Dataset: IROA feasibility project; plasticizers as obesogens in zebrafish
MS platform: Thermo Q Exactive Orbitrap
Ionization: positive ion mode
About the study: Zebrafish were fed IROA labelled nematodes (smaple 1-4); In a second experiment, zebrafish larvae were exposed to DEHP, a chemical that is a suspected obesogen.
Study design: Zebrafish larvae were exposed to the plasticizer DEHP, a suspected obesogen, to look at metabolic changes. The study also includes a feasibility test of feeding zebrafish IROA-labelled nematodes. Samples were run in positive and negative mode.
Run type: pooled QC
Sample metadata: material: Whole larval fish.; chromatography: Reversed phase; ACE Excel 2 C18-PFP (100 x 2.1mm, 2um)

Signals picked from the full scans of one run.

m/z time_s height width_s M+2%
341.583 511 3.6e4 1 -
313.070 511 3.2e5 3 -
305.029 511 3.2e5 2 -
489.170 511 2.9e5 1 -
126.505 511 2.6e5 2 -
505.133 511 2.5e5 2 -
285.521 511 2.4e5 1 -
257.008 511 2.1e5 2 -
130.025 511 2.0e5 3 -
405.081 511 1.8e5 2 -
190.002 511 1.8e5 3 -
228.990 511 1.7e5 2 -
158.526 511 1.5e5 2 -
738.220 511 1.3e5 2 -
272.053 511 1.3e5 2 -
141.532 511 1.3e5 2 -
318.049 511 1.2e5 3 -
140.009 511 1.2e5 2 -
107.013 511 1.1e5 2 -
136.531 511 1.1e5 2 -
254.045 511 1.0e5 2 -
207.158 511 1.0e5 9 -
129.509 511 1.0e5 2 -
278.060 511 9.2e4 3 -
121.019 511 9.2e4 2 -
108.494 511 8.9e4 2 -
231.028 511 8.3e4 2 -
511.152 511 8.0e4 2 -
70.028 511 7.8e4 2 -
157.061 511 7.7e4 2 -
201.050 511 7.0e4 2 -
114.019 511 6.7e4 2 -
108.536 511 6.6e4 2 -
156.026 511 6.0e4 2 -
217.997 511 5.8e4 3 -
131.023 511 5.8e4 2 -
313.552 511 5.3e4 1 -
221.999 511 5.2e4 2 -
113.528 511 4.7e4 2 -
279.156 511 4.6e4 2 -
527.114 511 4.5e4 3 -
233.992 511 3.8e4 2 -
286.023 511 3.4e4 2 -
197.509 511 1.5e5 2 -
276.951 511 6.6e4 2 -
175.515 511 5.1e4 2 -
363.237 511 4.7e4 5 -
81.014 511 4.3e4 4 -
135.510 511 4.7e4 2 -
89.507 511 2.1e5 2 -
143.106 511 6.8e4 5 -
113.036 511 5.4e4 4 -
204.102 511 3.7e4 2 -
125.096 512 5.3e4 8 -
99.558 512 3.5e4 6 -
108.518 512 3.5e4 5 -
128.107 512 3.4e4 29 -
77.999 513 6.0e4 2 -
109.022 513 1.0e5 23 -
277.068 514 4.5e4 3 -
89.507 514 2.4e5 3 -
148.052 514 1.6e5 3 -
73.532 514 7.4e4 6 -
157.085 514 2.4e5 4 -
136.544 514 8.5e4 3 -
256.164 514 5.0e4 2 -
175.096 515 1.0e5 3 -
139.075 515 4.2e4 5 -
156.042 515 3.0e5 124 -
119.001 515 5.2e4 15 -
89.507 516 2.2e5 3 -
90.504 516 1.0e5 3 -
77.999 516 5.3e4 3 -
150.014 516 3.5e4 32 -
299.092 516 3.5e4 2 -
83.037 516 7.1e4 12 -
83.517 516 8.9e4 10 -
110.009 516 3.5e4 17 -
70.514 517 5.6e4 8 -
82.022 517 2.2e5 14 -
144.992 517 6.3e4 122 -
177.957 517 3.8e4 36 -
77.999 518 4.9e4 2 -
267.157 519 4.8e4 3 -
73.532 519 7.5e4 2 -
168.110 519 4.1e4 3 -
363.237 519 6.7e4 2 -
83.517 520 7.7e4 6 -
177.040 520 7.1e4 4 -
144.032 520 7.0e4 4 -
150.044 520 5.5e4 4 -
132.523 520 5.5e4 3 -
151.041 520 4.4e4 3 -
271.114 520 4.4e4 3 -
190.071 520 3.4e5 4 -
77.999 520 5.2e4 4 -
168.055 520 4.0e4 4 -
91.524 520 1.4e5 16 -
102.007 521 8.4e4 3 -
96.526 521 5.4e4 104 -
73.532 522 8.4e4 3 -
146.096 522 3.9e4 3 -
90.507 522 8.8e4 7 -
91.528 522 3.9e4 16 -
102.063 523 7.4e4 3 -
189.065 523 3.6e5 2 -
139.052 523 1.3e5 2 -
363.237 524 1.7e5 3 -
201.096 524 6.4e4 3 -
181.099 524 1.4e5 2 -
221.609 524 5.5e4 2 -
361.190 524 4.8e4 2 -
82.022 524 2.0e5 4 -
81.014 524 3.5e4 3 -
77.999 524 5.3e4 4 -
212.118 524 4.7e4 2 -
90.548 525 1.0e5 8 -
73.532 525 7.4e4 3 -
91.024 525 2.1e5 142 -
90.506 526 9.3e4 7 -
89.507 526 2.1e5 1 -
162.008 526 5.5e4 140 -
108.536 526 5.5e4 4 -
100.529 526 5.0e4 13 -
108.518 526 4.2e4 4 -
156.049 526 4.4e4 2 -
147.044 526 5.8e4 7 -
83.517 527 8.2e4 2 -
119.054 527 5.0e4 2 -
83.536 527 9.8e4 10 -
247.085 527 6.2e4 3 -
111.080 527 4.7e4 25 -
208.190 527 3.5e5 3 -
130.562 527 3.3e5 3 -
194.175 527 1.8e5 3 -
101.528 527 1.4e5 67 -
142.123 527 8.3e4 3 -
130.086 527 5.9e4 3 -
145.122 527 5.0e4 4 -
153.091 527 3.4e4 14 -
142.070 527 2.8e5 3 -
89.507 527 2.0e5 2 -
121.557 527 1.6e5 3 -
155.070 527 7.2e4 7 -
123.040 527 5.9e4 185 -
82.022 528 2.0e5 2 -
201.089 528 1.1e5 3 -
102.006 528 8.7e4 6 -
101.096 528 8.3e4 3 -
72.009 528 3.7e4 49 -
99.505 528 3.4e4 7 -
73.532 528 7.8e4 2 -
281.149 528 2.2e5 2 -
110.522 528 1.5e5 193 -
331.108 528 1.3e5 2 -
77.999 528 6.0e4 7 -
309.125 528 5.5e4 1 -
281.030 528 5.0e4 2 -
217.133 529 7.1e4 3 -
93.024 529 4.0e4 44 -
83.517 529 8.2e4 2 -
89.507 530 2.1e5 1 -
73.532 530 6.8e4 2 -
140.055 530 5.0e4 16 -
91.524 531 1.3e5 16 -
73.532 531 6.8e4 1 -
99.014 532 8.5e4 3 -
90.507 532 7.2e4 3 -
90.550 532 8.3e4 2 -
197.115 532 7.6e4 4 -
102.062 532 7.5e4 3 -
175.133 532 4.4e4 4 -
102.008 532 8.4e4 3 -
73.532 532 6.9e4 1 -
82.022 533 2.4e5 7 -
89.507 533 2.0e5 3 -
83.517 533 8.8e4 5 -
83.037 533 8.5e4 12 -
245.137 534 1.1e5 2 -
73.532 534 7.9e4 3 -
91.505 534 4.0e4 59 -
89.507 534 2.3e5 3 -
171.564 534 4.1e4 2 -
99.014 534 8.6e4 6 -
90.507 534 6.6e4 1 -
218.984 535 5.1e4 93 -
90.549 535 1.1e5 10 -
102.060 535 9.0e4 18 -
179.063 536 9.0e4 4 -
130.509 536 5.5e4 68 -
217.107 536 2.2e5 3 -
234.133 536 7.0e4 3 -
233.028 536 6.3e4 2 -
271.115 536 7.1e4 3 -
111.117 536 5.5e4 7 -
201.096 536 3.4e4 2 -
90.503 537 1.1e5 16 -
363.237 537 5.0e4 3 -
167.085 537 8.5e4 2 -
83.517 537 8.5e4 4 -
